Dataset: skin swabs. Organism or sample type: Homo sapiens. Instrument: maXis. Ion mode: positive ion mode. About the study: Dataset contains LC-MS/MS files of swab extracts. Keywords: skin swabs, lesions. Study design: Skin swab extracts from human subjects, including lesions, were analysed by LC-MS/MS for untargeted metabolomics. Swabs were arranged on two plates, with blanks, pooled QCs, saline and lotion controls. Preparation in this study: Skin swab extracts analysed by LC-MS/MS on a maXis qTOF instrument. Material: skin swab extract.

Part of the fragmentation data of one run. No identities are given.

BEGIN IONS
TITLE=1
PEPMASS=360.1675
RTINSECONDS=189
89.058 81
89.077 16
90.068 11
117.091 13
119.085 22
124.087 20
129.055 15
133.086 100
149.017 13
157.062 16
175.088 10
177.112 85
177.141 23
193.051 65
194.055 21
199.186 13
221.143 20
232.143 9
237.073 38
237.096 23
239.158 15
243.133 12
250.158 19
305.155 8
308.157 16
309.189 11
310.191 15
324.133 12
325.173 12
341.222 22
343.148 14
344.135 13
345.144 12
345.183 13
358.243 13
360.169 16
END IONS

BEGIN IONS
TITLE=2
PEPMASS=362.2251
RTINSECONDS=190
89.061 67
89.078 36
120.080 27
129.106 54
131.073 35
133.087 100
133.125 36
155.104 53
163.076 24
177.113 98
178.113 24
187.149 40
195.121 29
199.125 44
201.127 21
219.152 28
221.143 34
223.065 29
230.047 33
239.150 24
243.136 34
268.179 29
270.123 26
279.125 25
289.119 25
294.184 22
295.184 44
301.212 30
304.238 15
329.166 18
344.139 29
344.241 25
345.193 19
345.707 23
360.207 28
362.225 86
END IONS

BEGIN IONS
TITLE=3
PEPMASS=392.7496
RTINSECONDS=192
80.056 5
89.059 42
99.051 5
103.040 7
124.082 7
130.088 5
133.087 100
134.095 5
154.109 7
155.104 6
156.073 5
176.107 5
177.113 36
178.132 6
188.103 7
199.130 26
210.115 6
221.108 5
221.136 19
222.142 6
239.151 5
243.153 17
265.162 16
291.111 7
327.203 5
329.177 7
352.194 5
353.219 5
362.228 5
384.240 17
384.736 12
385.230 6
385.258 6
391.194 14
392.749 16
END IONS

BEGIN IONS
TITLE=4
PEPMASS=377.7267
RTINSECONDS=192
89.068 46
103.037 33
117.089 29
133.085 100
157.079 40
163.099 47
177.113 39
188.125 28
207.123 37
221.129 8
221.783 29
221.869 22
228.180 22
228.272 10
229.049 10
231.078 18
262.136 44
279.142 28
308.091 53
315.172 26
323.197 38
334.261 35
335.016 30
338.130 35
342.982 32
361.179 38
375.201 62
376.203 55
END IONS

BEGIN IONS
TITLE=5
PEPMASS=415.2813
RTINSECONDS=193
103.045 60
133.088 68
161.075 12
175.093 100
177.111 17
178.110 58
189.131 61
191.148 65
206.073 85
228.109 43
245.182 28
265.160 19
299.172 76
303.164 45
303.190 47
307.143 43
310.220 60
327.194 66
345.199 35
353.220 36
363.247 48
368.093 51
371.385 46
375.098 24
397.171 9
400.249 36
413.211 90
413.730 68
END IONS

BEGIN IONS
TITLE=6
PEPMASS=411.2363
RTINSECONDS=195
103.041 6
125.026 3
133.090 3
165.132 2
199.092 3
205.147 2
210.154 2
221.136 3
228.130 3
232.129 4
239.113 3
247.141 2
265.165 3
295.213 2
313.140 3
331.174 3
355.154 2
365.253 2
367.172 3
367.212 3
371.035 2
376.123 3
391.198 3
402.724 4
405.263 2
406.264 2
409.078 3
409.148 100
END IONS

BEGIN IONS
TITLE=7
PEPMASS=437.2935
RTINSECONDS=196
89.060 80
103.042 97
111.081 42
133.087 39
137.059 68
177.123 75
178.123 82
207.079 100
209.035 25
221.139 65
293.794 56
304.896 59
327.168 81
353.217 51
365.143 42
370.198 74
370.740 75
376.198 96
382.829 52
384.740 91
396.236 58
414.209 55
417.255 10
420.196 12
422.091 89
428.782 29
435.208 86
435.734 72
END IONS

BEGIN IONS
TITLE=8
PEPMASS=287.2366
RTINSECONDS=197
127.114 6
132.100 6
177.124 8
184.171 100
185.149 11
185.174 10
189.089 6
193.090 3
206.128 6
227.132 5
241.155 3
247.098 7
268.158 4
285.252 5
287.235 20
END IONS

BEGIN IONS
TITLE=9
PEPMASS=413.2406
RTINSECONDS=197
87.048 28
89.065 12
103.041 100
103.076 24
131.072 22
132.075 22
133.088 49
155.102 19
161.095 18
161.118 16
177.111 61
195.104 14
199.125 25
219.124 26
221.138 24
221.178 14
243.141 14
244.163 14
245.140 9
250.956 12
272.174 10
277.165 12
295.064 12
296.165 16
313.194 15
319.129 13
333.169 12
334.190 13
339.190 13
353.215 15
366.062 12
378.155 11
397.241 50
398.240 10
411.174 17
411.344 11
END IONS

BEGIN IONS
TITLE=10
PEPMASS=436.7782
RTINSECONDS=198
86.062 5
88.051 5
89.061 54
102.068 6
124.081 4
133.086 100
134.094 5
159.101 5
177.114 63
198.136 4
199.125 11
201.129 6
219.123 5
221.138 16
222.139 5
230.153 5
239.147 7
252.168 5
265.171 9
287.192 6
305.080 4
309.159 6
327.197 6
331.213 4
353.214 7
371.226 4
391.170 5
397.249 11
406.732 5
428.260 23
428.761 15
429.223 5
435.224 5
END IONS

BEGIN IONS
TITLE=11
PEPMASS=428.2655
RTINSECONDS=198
87.042 14
89.060 83
103.075 11
113.059 6
115.077 8
124.083 9
131.069 8
133.086 100
144.102 7
147.102 23
154.105 7
155.098 17
159.101 9
177.111 80
178.116 17
199.119 9
201.112 6
205.140 8
207.130 6
212.152 7
221.143 12
222.144 7
243.150 12
249.172 6
267.184 7
291.170 5
309.189 7
314.184 6
332.156 6
351.237 7
362.236 6
362.999 6
367.206 6
415.242 7
421.761 12
426.169 6
END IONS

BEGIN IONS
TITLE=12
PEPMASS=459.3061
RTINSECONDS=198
89.060 100
131.093 17
133.089 32
139.049 33
161.121 22
175.095 54
177.101 19
177.118 51
181.129 27
249.072 23
253.121 31
265.164 18
276.178 27
279.179 23
310.182 25
327.011 17
350.241 26
351.225 51
353.210 43
372.254 20
382.254 29
405.016 23
406.238 27
409.034 20
416.105 37
417.147 14
423.092 21
426.299 39
441.217 21
442.238 37
442.266 56
450.788 38
451.288 46
457.247 31
459.307 59
END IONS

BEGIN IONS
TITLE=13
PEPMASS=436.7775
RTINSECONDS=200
88.048 27
89.062 46
103.039 100
133.086 39
145.048 17
152.106 14
155.094 25
157.080 22
175.099 25
177.114 22
195.097 21
203.124 37
207.124 25
208.130 14
213.186 17
215.992 18
221.140 33
228.153 19
229.120 16
239.151 18
240.104 15
265.120 19
265.164 33
288.179 24
309.191 18
314.062 17
323.169 21
339.967 28
358.181 14
363.682 26
372.925 17
391.336 20
395.248 17
397.267 16
428.273 23
435.207 18
END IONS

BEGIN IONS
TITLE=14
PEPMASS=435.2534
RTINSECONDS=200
89.058 17
101.063 15
103.040 33
103.078 17
117.094 42
120.080 20
133.088 100
133.119 18
144.033 23
145.095 22
147.070 11
147.100 16
147.116 7
149.108 15
177.110 57
178.114 12
183.066 6
199.060 14
209.097 11
217.080 12
235.117 22
237.078 13
239.134 9
243.147 38
245.181 11
265.161 14
283.168 15
288.120 4
295.036 14
327.235 13
338.191 18
353.908 4
417.216 9
END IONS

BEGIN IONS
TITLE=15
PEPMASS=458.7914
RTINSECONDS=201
87.048 5
89.060 55
97.105 6
102.066 6
121.083 4
133.062 5
133.087 100
144.078 5
175.096 6
177.113 31
188.105 5
191.153 5
193.043 5
199.128 14
221.135 20
228.127 4
239.161 5
243.147 15
253.160 4
265.163 29
266.155 4
283.174 5
283.287 5
284.175 5
296.181 5
309.195 5
321.182 4
324.157 4
353.211 5
395.161 5
414.765 5
430.277 6
441.262 12
450.273 25
450.782 8
END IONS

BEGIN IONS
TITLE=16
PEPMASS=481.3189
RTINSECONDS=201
89.060 85
103.042 51
103.078 40
131.085 39
132.110 35
133.086 77
135.090 65
175.095 51
177.112 75
202.869 35
211.120 48
221.133 34
228.118 28
279.023 50
288.201 48
323.225 27
327.205 42
354.250 49
381.187 34
394.126 45
399.170 29
445.975 33
447.001 34
460.719 43
466.287 29
472.798 100
479.240 29
479.277 60
479.743 39
481.319 94
END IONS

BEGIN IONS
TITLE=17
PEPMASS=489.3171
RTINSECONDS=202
89.061 45
117.092 11
124.081 9
133.087 100
134.090 6
175.092 7
177.114 68
178.120 11
210.115 7
221.140 26
230.159 6
243.152 7
254.145 12
265.162 9
274.181 8
309.185 8
317.705 5
362.244 6
471.318 33
472.285 32
472.326 8
472.787 16
480.800 82
481.301 33
483.280 36
483.780 9
484.286 10
487.228 6
487.732 5
489.316 13
END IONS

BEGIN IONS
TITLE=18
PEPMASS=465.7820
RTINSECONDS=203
89.058 47
103.041 50
103.095 21
104.041 28
117.090 19
131.069 35
133.087 100
134.091 35
147.065 17
177.112 21
191.095 26
199.125 57
220.130 17
221.141 46
228.120 16
239.119 21
251.189 18
261.115 25
262.170 16
265.160 42
279.101 18
279.144 43
303.140 17
323.164 34
327.201 16
340.208 22
397.238 29
409.148 19
425.208 18
446.183 18
449.270 16
450.273 18
458.803 16
463.247 58
464.230 31
464.267 20
END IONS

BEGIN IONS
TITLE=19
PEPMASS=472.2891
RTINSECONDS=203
87.045 7
89.062 57
90.065 5
102.072 4
103.042 9
117.092 9
118.098 3
124.082 5
133.088 100
134.085 6
145.082 3
147.101 3
155.099 3
176.111 3
177.113 41
178.117 7
193.050 4
199.128 14
210.120 3
221.132 12
223.151 5
237.129 3
243.122 3
243.151 8
249.177 6
265.170 13
271.144 3
283.175 4
309.190 8
327.210 4
339.724 3
353.222 3
419.281 3
459.288 5
465.782 10
466.300 4
END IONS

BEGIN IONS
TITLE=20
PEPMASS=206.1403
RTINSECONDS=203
188.125 21
206.140 100
END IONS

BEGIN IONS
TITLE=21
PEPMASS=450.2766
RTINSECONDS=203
103.039 98
133.086 100
171.795 13
177.114 66
179.083 42
181.100 51
193.063 54
197.046 54
209.087 52
226.189 44
233.067 72
237.078 51
250.159 45
252.164 9
271.044 34
277.117 34
278.022 29
313.061 33
329.124 10
367.191 55
369.209 22
371.239 32
391.051 51
392.108 45
415.178 21
426.689 70
431.112 38
432.092 21
END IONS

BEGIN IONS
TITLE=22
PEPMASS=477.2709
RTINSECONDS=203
89.061 27
103.040 77
112.055 18
122.064 28
133.087 100
166.088 23
175.095 18
177.113 54
179.129 22
193.049 98
199.125 35
219.123 28
221.136 71
235.120 18
239.142 24
275.029 19
290.121 23
294.683 19
295.181 19
298.161 23
309.190 20
314.194 18
353.210 28
362.164 21
394.234 22
397.245 29
404.761 22
461.265 19
465.766 19
466.277 21
466.768 25
468.257 49
468.752 21
472.289 29
475.237 22
END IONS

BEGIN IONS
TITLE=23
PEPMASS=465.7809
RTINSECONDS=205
90.978 17
103.037 21
133.084 51
135.090 16
164.109 18
164.920 13
194.048 13
211.108 17
213.978 19
221.139 7
228.120 15
236.079 16
239.151 25
240.134 23
256.168 17
291.130 15
316.020 19
339.200 15
347.181 21
347.957 23
362.950 13
386.187 10
391.191 21
391.247 15
405.247 20
405.270 26
406.227 15
406.268 8
407.256 15
433.282 10
447.219 11
448.181 10
448.992 20
463.251 100
464.146 13
464.249 7
END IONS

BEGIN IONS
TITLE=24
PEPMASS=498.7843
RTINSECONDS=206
89.061 15
103.022 26
103.041 50
130.088 18
133.086 30
163.096 18
177.111 57
203.861 19
204.084 16
206.134 15
243.147 16
245.031 21
250.917 22
261.113 17
265.140 16
283.178 15
293.149 23
305.164 19
321.791 18
331.172 19
350.104 15
423.152 18
450.754 22
453.236 15
458.189 19
458.889 21
462.146 16
485.306 17
487.784 21
488.305 20
490.782 16
494.305 15
495.813 23
496.793 17
497.193 100
497.238 40
END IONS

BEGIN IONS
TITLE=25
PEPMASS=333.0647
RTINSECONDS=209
95.089 87
97.070 55
117.096 76
149.065 64
150.069 62
165.087 100
173.146 99
209.143 28
213.142 61
215.127 57
231.021 98
255.093 75
268.193 93
271.157 71
277.148 85
295.123 38
314.207 81
315.175 44
316.202 37
331.207 62
END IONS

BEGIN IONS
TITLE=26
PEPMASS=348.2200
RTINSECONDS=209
82.950 12
182.953 12
195.119 11
204.139 10
226.128 9
256.207 38
257.202 10
258.111 8
259.171 8
269.196 6
283.882 11
285.179 14
285.975 7
287.166 7
304.221 12
315.052 9
331.204 6
346.168 4
348.222 100
END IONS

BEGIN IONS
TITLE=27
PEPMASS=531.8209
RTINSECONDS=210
83.052 12
89.060 23
90.066 13
102.068 19
103.043 27
103.077 14
133.088 100
144.108 12
146.095 13
147.066 22
152.072 13
175.096 18
177.115 50
191.125 12
193.048 15
193.073 12
203.089 17
217.118 17
221.142 23
235.117 17
235.156 13
247.157 12
265.166 12
279.154 23
295.706 12
307.171 13
344.231 30
352.204 15
395.261 11
397.235 13
476.260 12
479.246 13
503.278 14
515.350 15
516.370 18
529.190 13
END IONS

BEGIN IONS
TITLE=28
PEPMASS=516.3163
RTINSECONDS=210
89.060 50
133.083 55
149.131 28
157.090 36
177.114 47
191.089 62
193.048 50
207.117 22
219.122 34
221.133 28
263.148 48
263.193 36
265.156 29
277.038 32
279.180 39
281.102 100
297.137 25
299.211 23
301.155 24
318.241 43
327.119 44
327.200 23
337.227 24
349.066 24
386.261 25
389.843 30
392.955 38
396.986 21
421.128 29
423.144 24
448.144 29
469.328 41
478.129 30
480.145 23
509.811 38
512.146 31
END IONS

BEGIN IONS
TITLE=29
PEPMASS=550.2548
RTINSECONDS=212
89.058 51
103.039 71
133.088 62
147.102 23
163.108 28
165.054 36
177.113 79
193.050 69
195.033 32
206.891 22
221.142 62
235.125 24
236.061 22
237.075 100
238.077 51
240.117 24
246.190 31
257.039 22
265.157 23
321.928 23
325.138 24
355.227 32
369.148 23
370.736 24
424.729 27
479.288 27
481.807 22
496.288 26
501.613 38
503.302 25
518.266 27
526.986 34
539.809 29
547.346 38
END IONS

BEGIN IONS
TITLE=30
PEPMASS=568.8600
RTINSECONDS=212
89.061 54
90.064 14
125.052 8
133.064 19
133.087 100
134.093 19
142.077 8
155.103 9
177.113 62
210.115 10
221.138 16
222.061 8
222.137 9
223.157 8
230.130 20
239.154 10
254.140 13
265.151 8
309.202 8
345.113 10
353.213 22
371.228 9
472.254 7
557.291 8
561.339 9
562.365 9
567.191 8
567.259 29
568.862 12
END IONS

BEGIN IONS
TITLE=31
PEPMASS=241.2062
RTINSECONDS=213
109.099 60
123.121 52
138.984 32
140.149 100
155.977 34
184.140 43
195.107 30
205.126 62
237.940 10
END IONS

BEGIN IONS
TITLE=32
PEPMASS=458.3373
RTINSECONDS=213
83.028 17
89.059 35
101.023 18
101.056 22
132.085 16
133.085 37
141.094 16
147.104 56
174.052 14
177.105 18
191.132 14
200.805 17
203.154 15
205.141 17
216.873 15
219.150 14
221.137 13
221.175 18
247.152 14
263.184 16
265.161 18
284.177 18
304.186 16
309.191 22
325.220 33
326.021 16
346.799 16
361.179 14
403.191 21
403.883 15
406.419 27
422.247 16
424.304 17
441.299 100
441.392 14
442.312 20
END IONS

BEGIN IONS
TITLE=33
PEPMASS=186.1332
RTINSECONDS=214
83.048 18
99.056 17
118.962 18
122.060 3
125.042 20
126.109 4
127.096 23
144.933 13
145.106 40
163.117 100
163.939 27
169.017 15
181.125 11
186.133 85
END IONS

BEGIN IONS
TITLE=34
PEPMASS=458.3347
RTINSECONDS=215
101.059 13
103.078 14
115.076 13
133.087 7
136.075 15
145.091 9
147.099 9
161.117 21
167.067 16
178.112 14
192.129 20
203.129 16
205.155 17
278.195 8
281.210 8
307.139 10
307.205 9
321.099 6
350.188 11
357.166 8
383.218 7
392.347 6
415.246 13
419.168 11
423.291 9
435.253 8
440.183 8
441.308 100
442.309 29
442.349 6
442.428 6
454.688 5
456.130 9
456.271 10
456.321 10
458.329 40
END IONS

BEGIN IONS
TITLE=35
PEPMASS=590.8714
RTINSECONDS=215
80.055 12
89.060 51
102.073 19
103.041 42
131.071 10
133.087 100
146.090 10
148.066 10
168.113 12
175.102 11
177.116 63
199.132 10
203.146 9
221.139 12
235.120 47
237.035 9
237.093 9
243.155 9
265.170 18
283.101 9
287.179 9
305.160 9
309.188 18
310.195 11
328.204 9
340.209 15
345.221 10
353.187 10
367.189 10
413.067 10
425.144 9
524.108 9
582.846 9
589.286 11
END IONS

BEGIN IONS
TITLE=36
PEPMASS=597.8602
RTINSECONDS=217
89.062 41
103.043 28
133.106 31
147.066 18
177.107 100
178.116 29
191.093 33
201.077 29
207.125 32
212.163 20
221.139 25
235.122 31
243.151 30
251.057 17
257.065 24
277.149 26
279.150 21
316.187 30
318.939 16
340.104 14
351.196 18
353.210 24
362.228 18
377.168 20
381.134 15
389.190 24
453.927 18
479.462 34
505.099 27
551.048 16
566.387 16
580.335 15
582.390 22
595.323 35
596.296 18
596.330 45
END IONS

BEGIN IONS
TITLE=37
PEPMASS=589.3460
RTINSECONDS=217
87.046 37
101.060 52
103.034 41
133.076 76
148.055 37
177.110 68
199.116 66
206.113 57
207.000 48
219.132 58
262.165 41
266.170 36
288.909 55
293.171 43
314.192 47
321.788 46
353.222 45
383.192 55
393.177 34
404.801 45
419.166 49
433.258 45
439.282 50
460.347 55
516.246 36
525.085 90
541.289 59
553.355 36
555.307 36
569.355 75
570.337 36
571.793 66
573.350 77
574.351 100
578.841 47
586.810 55
END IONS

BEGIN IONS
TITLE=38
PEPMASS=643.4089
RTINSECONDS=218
89.060 29
103.053 7
124.078 5
133.086 64
133.117 5
175.071 5
175.095 7
177.112 51
178.115 5
214.124 5
219.120 5
221.140 8
238.171 6
254.142 5
265.166 6
276.150 7
309.193 7
375.235 5
406.825 5
441.273 5
469.316 6
493.317 5
520.338 5
571.255 5
590.858 6
621.407 6
634.899 25
635.389 18
635.904 7
637.369 10
641.811 6
643.407 100
END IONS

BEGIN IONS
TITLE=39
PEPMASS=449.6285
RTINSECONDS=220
87.044 12
89.090 6
90.067 6
105.042 7
133.087 100
147.074 8
166.096 9
177.111 44
179.043 6
188.099 7
193.031 6
199.128 13
221.134 21
233.127 7
243.145 6
255.087 7
265.166 13
309.189 12
314.864 10
322.127 9
353.219 6
371.218 7
397.245 13
415.246 13
431.207 6
437.235 11
441.272 7
447.214 15
447.266 7
END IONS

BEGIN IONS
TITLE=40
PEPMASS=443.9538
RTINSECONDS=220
87.045 29
89.064 74
102.068 45
131.071 25
133.084 100
134.091 26
144.080 39
147.110 25
149.029 34
162.061 24
166.090 62
177.113 83
177.158 23
177.192 25
189.103 24
210.114 32
219.779 27
221.145 95
232.131 32
235.119 28
237.113 25
243.143 40
269.108 37
276.159 32
278.101 31
294.685 26
307.064 28
356.863 24
442.251 27
442.380 32
END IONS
